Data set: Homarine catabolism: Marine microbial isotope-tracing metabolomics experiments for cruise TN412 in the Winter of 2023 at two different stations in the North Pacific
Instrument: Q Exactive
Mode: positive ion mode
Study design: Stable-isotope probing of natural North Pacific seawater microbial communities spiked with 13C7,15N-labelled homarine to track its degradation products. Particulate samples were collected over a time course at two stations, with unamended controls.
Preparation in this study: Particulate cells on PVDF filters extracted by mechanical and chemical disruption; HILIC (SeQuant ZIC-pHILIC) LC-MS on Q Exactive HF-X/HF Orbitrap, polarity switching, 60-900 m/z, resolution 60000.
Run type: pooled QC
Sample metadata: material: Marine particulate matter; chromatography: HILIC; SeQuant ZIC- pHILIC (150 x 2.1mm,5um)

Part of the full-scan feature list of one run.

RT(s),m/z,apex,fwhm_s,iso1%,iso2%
1031,75.056,3.1e5,60,-,-
1031,60.065,1.3e5,57,-,-
1033,94.546,1.2e5,54,-,-
1034,95.050,1.5e5,21,-,-
1036,60.058,4.1e4,7,-,-
1038,238.988,6.2e4,235,-,-
1038,96.081,4.3e4,13,-,-
1039,83.061,2.9e5,13,-,-
1039,62.061,2.7e5,157,-,-
1043,74.061,1.8e5,8,-,-
1043,100.076,1.5e5,446,-,-
1043,102.034,1.0e5,107,-,-
1043,83.018,5.0e4,209,-,-
1044,72.081,1.0e5,271,-,-
1044,112.062,7.1e4,16,-,-
1044,77.039,4.6e4,65,-,-
1044,96.045,4.4e4,32,-,-
1045,75.056,3.3e5,9,-,-
1045,83.061,3.0e5,6,-,-
1046,111.067,5.2e4,101,-,-
1046,60.058,3.7e4,6,-,-
1047,95.050,1.6e5,12,-,-
1048,177.055,5.5e4,38,-,-
1049,124.051,3.9e4,74,-,-
1050,84.012,3.1e5,24,-,-
1050,77.039,5.1e4,5,-,-
1052,144.982,1.1e5,156,-,-
1052,152.047,4.7e4,147,-,-
1054,60.045,2.0e5,211,-,-
1054,77.039,4.5e4,8,-,-
1055,102.022,2.4e5,10,-,-
1055,88.076,2.4e5,56,-,-
1057,101.026,2.0e5,4,-,-
1057,237.987,1.5e5,439,-,-
1057,234.186,3.3e4,120,-,-
1058,257.267,4.1e4,65,-,-
1059,92.037,2.9e5,11,-,-
1060,75.056,3.5e5,37,-,-
1060,159.016,7.4e4,128,-,-
1061,102.034,7.2e4,7,-,-
1062,93.070,6.1e4,205,-,-
1062,127.073,3.3e4,56,-,-
1063,94.546,1.3e5,12,-,-
1064,73.533,5.5e4,93,-,-
1067,77.039,5.2e4,10,-,-
1067,98.978,3.5e4,8,-,-
1068,92.037,2.7e5,17,-,-
1068,85.077,1.3e5,4,-,-
1068,167.068,3.9e4,32,-,-
1068,87.092,3.7e4,8,-,-
1069,94.546,1.2e5,21,-,-
1071,101.028,3.8e4,32,-,-
1072,102.022,2.4e5,23,-,-
1073,77.039,4.8e4,17,-,-
1074,83.061,3.2e5,62,-,-
1075,165.071,1.3e5,410,-,-
1077,79.019,3.2e4,14,-,-
1078,90.092,1.1e5,290,-,-
1082,134.999,4.8e4,62,-,-
1082,112.051,3.7e4,28,-,-
1083,75.100,4.5e4,80,-,-
1084,256.264,1.8e5,597,-,-
1084,95.050,1.4e5,6,-,-
1085,282.030,5.0e4,29,-,-
1087,112.087,5.5e4,93,-,-
1090,92.037,2.7e5,36,-,-
1090,102.022,2.5e5,4,-,-
1090,94.546,1.3e5,14,-,-
1090,98.072,3.0e5,33,-,-
1091,161.096,5.2e4,52,-,-
1093,163.075,3.2e4,37,-,-
1094,95.050,1.8e5,14,-,-
1094,269.035,5.1e4,97,-,-
1095,223.097,4.6e4,75,-,-
1096,170.068,3.7e4,15,-,-
1097,159.016,8.0e4,45,-,-
1098,296.046,3.4e5,437,-,-
1098,74.061,2.2e5,46,-,-
1102,94.546,1.1e5,4,-,-
1102,112.051,3.8e4,14,-,-
1105,102.022,2.4e5,33,-,-
1106,95.050,1.9e5,9,-,-
1108,118.035,1.7e5,202,-,-
1109,98.072,3.3e5,36,-,-
1109,85.077,1.7e5,5,-,-
1109,103.087,8.9e4,4,-,-
1109,233.981,5.5e4,84,-,-
1110,125.071,7.2e4,233,-,-
1111,137.082,4.2e4,50,-,-
1112,242.020,3.2e4,11,-,-
1114,75.056,3.6e5,30,-,-
1114,130.086,8.2e4,24,-,-
1115,83.061,2.6e5,6,-,-
1115,95.050,1.8e5,8,-,-
1115,239.022,2.8e5,483,-,-
1115,147.113,1.2e5,20,-,-
1115,239.985,6.6e4,168,-,-
1115,226.180,3.4e4,13,-,-
1117,95.061,7.5e4,88,-,-
1117,91.543,7.0e4,16,-,-
1117,112.062,4.8e4,22,-,-
1118,116.989,6.6e4,98,-,-
1118,77.039,5.6e4,44,-,-
1120,92.037,2.3e5,6,-,-
1120,84.081,4.1e4,24,-,-
1123,74.061,2.3e5,12,-,-
1124,75.056,3.1e5,5,-,-
1125,95.050,1.7e5,8,-,-
1125,86.097,4.6e4,116,-,-
1126,187.108,4.1e4,32,-,-
1127,253.965,4.2e4,29,-,-
1128,75.056,3.3e5,7,-,-
1129,92.037,2.4e5,9,-,-
1129,95.050,1.7e5,5,-,-
1129,101.028,4.1e4,57,-,-
1129,60.058,3.8e4,8,-,-
1131,103.051,6.8e4,46,-,-
1132,112.051,4.0e4,23,-,-
1132,415.982,3.2e4,17,-,-
1132,197.995,3.2e4,19,-,-
1134,83.061,3.2e5,25,-,-
1135,95.050,1.7e5,6,-,-
1138,74.061,2.1e5,12,-,-
1139,92.037,2.3e5,10,-,-
1140,75.056,3.2e5,12,-,-
1141,77.039,6.1e4,51,-,-
1142,94.546,1.3e5,57,-,-
1146,321.913,5.5e4,13,-,-
1146,101.028,3.7e4,14,-,-
1146,319.880,3.5e4,10,-,-
1147,84.012,3.1e5,259,-,-
1147,303.902,1.8e5,12,15,20
1147,344.929,1.0e5,12,17,-
1147,262.888,7.2e4,14,-,-
1147,448.952,4.3e4,13,-,-
1148,75.056,3.4e5,60,-,-
1149,98.072,2.7e5,4,-,-
1149,320.929,4.4e4,10,-,-
1150,95.050,1.8e5,20,-,-
1150,274.960,9.8e4,12,-,-
1150,360.907,3.8e4,14,-,-
1150,325.884,3.6e4,18,-,-
1150,445.925,3.2e4,10,-,-
1151,441.913,3.5e4,13,-,-
1152,279.159,4.9e4,9,-,-
1153,95.044,1.6e5,177,-,-
1157,98.072,3.3e5,10,-,-
1158,92.037,2.1e5,10,-,-
1159,116.953,3.2e4,6,-,-
1161,94.546,1.0e5,11,-,-
1161,112.051,4.3e4,40,-,-
1162,98.072,2.7e5,6,-,-
1163,308.991,3.7e4,8,-,-
1165,176.116,5.1e4,22,-,-
1166,74.061,2.5e5,20,-,-
1168,92.037,2.2e5,10,-,-
1169,111.040,8.8e4,246,-,-
1172,84.056,1.4e5,212,-,-
1173,98.072,3.5e5,19,5,-
1173,74.061,2.5e5,11,-,-
1176,102.034,9.7e4,116,-,-
1176,124.051,4.1e4,70,-,-
1176,112.051,3.9e4,20,-,-
1177,94.546,1.3e5,17,-,-
1178,92.037,2.1e5,29,-,-
1179,94.547,1.1e5,10,-,-
1179,130.933,7.5e4,190,-,-
1179,111.092,3.5e4,46,-,-
1180,87.056,6.2e4,127,-,-
1180,137.082,5.0e4,41,-,-
1183,77.039,4.6e4,23,-,-
1185,95.050,1.8e5,34,-,-
1188,83.061,3.1e5,93,-,-
1189,166.071,3.8e4,53,-,-
1190,85.077,2.0e5,7,-,-
1190,103.087,8.3e4,13,-,-
1191,102.022,2.4e5,69,-,-
1191,94.546,1.1e5,21,-,-
1191,83.038,6.1e4,9,-,-
1192,337.899,4.5e4,14,-,-
1195,197.009,3.2e5,507,-,-
1195,367.094,2.3e5,38,-,-
1196,102.022,2.3e5,4,-,-
1196,118.035,1.9e5,72,-,-
1197,74.061,2.6e5,7,-,-
1199,95.050,1.7e5,6,-,-
1199,60.058,4.3e4,37,-,-
1202,111.067,4.2e4,19,-,-
1203,98.072,3.1e5,33,-,-
1205,92.037,2.2e5,8,-,-
1208,95.050,1.9e5,16,-,-
1210,60.065,9.1e4,15,-,-
1211,94.546,1.3e5,8,-,-
1211,313.144,3.2e4,33,-,-
1212,236.953,3.4e4,46,-,-
1213,77.039,4.6e4,30,-,-
1216,92.037,1.9e5,154,-,-
1219,102.022,2.6e5,29,-,-
1219,98.072,2.8e5,6,-,-
1219,103.087,6.4e4,6,-,-
1220,112.051,4.8e4,49,-,-
1221,118.035,2.0e5,42,-,-
1224,126.066,5.4e4,52,-,-
1225,123.007,4.0e4,6,-,-
1228,102.022,2.5e5,12,-,-
1229,94.546,1.2e5,23,-,-
1229,279.159,3.4e4,78,-,-
1229,138.027,3.2e4,18,-,-
1230,98.072,3.0e5,13,-,-
1230,74.061,2.7e5,32,-,-
1230,87.056,6.5e4,132,-,-
1232,73.077,6.6e4,116,-,-
1233,84.056,1.5e5,48,-,-
1235,95.050,2.1e5,17,9,-
1236,74.061,2.9e5,19,-,-
1236,73.533,5.2e4,46,-,-
1238,60.045,2.4e5,187,-,-
1238,85.077,1.8e5,5,-,-
1238,113.071,1.4e5,171,-,-
1238,103.087,1.2e5,6,-,-
1238,87.092,4.7e4,5,-,-
1238,120.056,3.4e4,30,-,-
1240,228.196,1.0e5,494,-,-
1241,96.958,5.5e4,212,-,-
1243,102.034,1.0e5,65,-,-
1244,60.045,2.1e5,4,-,-
1244,73.077,5.9e4,19,-,-
1245,102.022,2.6e5,33,-,-
1245,124.051,4.3e4,171,-,-
1246,94.546,1.1e5,16,-,-
1246,77.039,4.6e4,29,-,-
1248,139.988,3.2e4,10,-,-
1250,83.061,3.0e5,45,-,-
1250,140.082,8.2e4,157,-,-
1250,112.051,4.4e4,10,-,-
1252,74.061,2.8e5,17,-,-
1252,149.082,3.4e4,19,-,-
1253,95.044,1.6e5,98,-,-
1253,94.546,1.2e5,45,-,-
1253,123.067,6.3e4,202,-,-
1255,95.050,2.2e5,30,-,-
1259,62.061,2.0e5,161,-,-
1261,104.071,2.9e5,70,7,-
1263,88.051,3.7e4,62,-,-
1264,84.056,1.6e5,16,-,-
1265,77.039,5.7e4,22,-,-
1268,118.035,2.1e5,34,-,-
1269,95.050,2.1e5,5,-,-
1271,83.038,6.1e4,17,-,-
1273,111.040,9.6e4,114,-,-
1278,167.047,7.4e4,239,-,-
1279,77.039,4.5e4,10,-,-
1280,104.071,2.7e5,4,-,-
1282,103.051,6.7e4,36,-,-
1283,95.050,2.2e5,13,8,-
1283,126.066,5.6e4,88,-,-
1283,60.045,2.5e5,48,-,-
1284,180.045,1.1e5,246,-,-
1285,112.087,5.1e4,189,-,-
1286,83.038,4.2e4,17,-,-
1287,74.061,2.9e5,27,-,-
1288,88.076,2.4e5,267,-,-
1289,137.082,5.0e4,130,-,-
1294,140.997,7.9e4,337,-,-
1294,143.040,6.3e4,150,-,-
1295,77.039,4.6e4,13,-,-
1295,166.071,3.5e4,131,-,-
1297,104.071,2.7e5,89,-,-
1297,83.061,2.8e5,16,-,-
1298,74.061,2.6e5,9,-,-
1299,73.077,8.3e4,51,-,-
1300,140.997,6.5e4,11,-,-
1301,94.546,1.0e5,15,-,-
1303,95.050,2.5e5,24,-,-
1303,77.039,5.1e4,7,-,-
1305,91.055,7.0e4,90,-,-
1308,118.087,3.3e5,78,-,-
1310,125.082,8.3e4,503,-,-
1312,95.050,2.5e5,6,-,-
1312,94.546,1.4e5,18,-,-
1314,98.072,3.3e5,17,-,-
1314,83.061,3.0e5,28,-,-
1314,85.077,2.0e5,6,-,-
1314,103.087,1.0e5,4,-,-
1314,119.082,6.2e4,5,-,-
1314,73.066,3.2e4,34,-,-
1314,135.067,3.2e4,24,-,-
1317,77.039,4.1e4,11,-,-
1320,118.035,2.2e5,56,-,-
1324,127.112,3.2e4,27,-,-
1325,102.022,2.6e5,6,-,-
1327,77.039,5.6e4,25,-,-
1329,113.071,1.6e5,112,-,-
1330,95.050,2.5e5,14,-,-
1331,74.061,3.1e5,46,-,-
1331,118.035,2.2e5,8,-,-
1332,84.056,1.8e5,57,-,-
1334,111.067,4.6e4,58,-,-
1336,102.022,2.4e5,9,-,-
1337,80.050,6.0e4,159,-,-
1338,88.076,2.4e5,32,-,-
1340,98.072,3.4e5,19,-,-
1340,70.066,5.4e4,90,-,-
1345,94.546,1.1e5,28,-,-
1345,106.087,4.3e4,17,-,-
1346,95.050,2.5e5,19,-,-
1352,83.061,2.8e5,21,-,-
1354,74.061,3.3e5,7,-,-
1355,95.044,1.4e5,32,-,-
1357,118.035,2.3e5,22,-,-
1359,94.546,1.2e5,17,-,-
1360,84.056,1.9e5,30,-,-
1360,119.040,3.9e4,38,-,-
1361,83.061,2.8e5,54,-,-
1361,113.071,1.7e5,12,-,-
1361,136.087,5.3e4,77,-,-
1361,108.056,5.1e4,55,-,-
1362,110.072,1.6e5,308,-,-
1362,122.072,1.4e5,237,-,-
1362,111.092,1.1e5,5,-,-
1362,112.087,1.1e5,6,-,-
1362,95.061,9.3e4,267,-,-
1362,137.082,7.5e4,21,-,-
1362,87.092,6.7e4,4,-,-
1362,109.076,4.7e4,88,-,-
1362,126.103,4.3e4,8,-,-
1362,154.098,4.2e4,8,-,-
1363,125.071,9.0e4,304,-,-
1363,152.082,4.9e4,46,-,-
1364,112.051,5.9e4,71,-,-
1365,118.035,2.4e5,7,-,-
1365,94.547,1.0e5,15,-,-
1365,143.011,3.4e4,65,-,-
1368,119.082,6.5e4,8,-,-
1369,140.004,2.6e5,154,-,-
1369,88.076,2.1e5,19,-,-
1369,153.077,3.5e4,73,-,-
1371,97.077,2.2e5,39,-,-
1371,73.077,2.0e5,7,-,-
1371,84.056,2.0e5,20,-,-
1371,87.092,1.2e5,7,-,-
1371,117.066,7.1e4,19,-,-
1371,100.087,6.9e4,6,-,-
1371,127.087,6.5e4,8,-,-
1371,62.983,6.0e4,6,-,-
1371,141.114,5.5e4,6,-,-
1371,130.098,4.5e4,6,-,-
1371,117.103,3.8e4,12,-,-
1371,115.087,3.8e4,19,-,-
1371,131.082,3.2e4,17,-,-
1372,126.066,7.5e4,95,-,-
1372,98.978,3.4e4,14,-,-
1373,186.944,4.4e4,7,-,-
1374,95.044,1.6e5,20,-,-
1374,86.061,1.2e5,435,-,-
1375,94.546,1.2e5,17,-,-
1375,144.052,3.9e4,21,-,-
1378,101.985,5.9e4,107,-,-
1379,240.022,1.1e5,482,-,-
1380,74.061,3.1e5,24,-,-
1380,232.984,5.3e4,85,-,-
1381,83.038,8.2e4,17,-,-
1383,118.087,3.1e5,5,-,-
1383,102.034,9.6e4,138,-,-
1384,98.072,3.4e5,11,-,-
1384,98.978,4.8e4,27,-,-
1384,503.913,4.3e4,15,-,-
1385,116.002,2.5e5,241,-,-
1385,231.983,1.7e5,471,-,-
1385,143.040,8.7e4,121,-,-
1385,171.959,6.4e4,77,-,-
1385,270.012,5.1e4,69,-,-
1385,496.918,4.0e4,34,-,-
1386,183.029,2.9e5,509,-,-
1386,128.954,2.6e5,12,-,-
1386,168.044,1.2e5,79,-,-
1386,125.045,1.2e5,529,-,-
1386,167.047,9.9e4,90,-,-
1386,201.039,7.5e4,90,-,-
1386,200.042,7.3e4,57,-,-
1387,84.056,1.8e5,8,-,-
1388,182.031,2.3e5,510,-,-
1388,88.076,1.9e5,19,-,-
1388,112.062,8.5e4,6,-,-
1388,259.148,5.6e4,47,-,-
1388,96.056,4.1e4,30,-,-
1389,118.087,2.7e5,5,-,-
1389,94.546,1.5e5,30,-,-
1389,142.002,9.8e4,88,-,-
1389,182.024,9.6e4,78,-,-
1390,269.011,1.6e5,156,-,-
1390,226.021,1.0e5,98,-,-
1390,314.998,8.7e4,77,-,-
1390,83.038,8.6e4,6,-,-
1390,414.981,6.1e4,43,-,-
1390,271.008,5.2e4,31,-,-
1390,114.956,2.3e5,49,-,-
1390,227.018,1.1e5,86,-,-
1390,62.983,8.5e4,9,-,-
1390,191.957,6.5e4,31,-,-
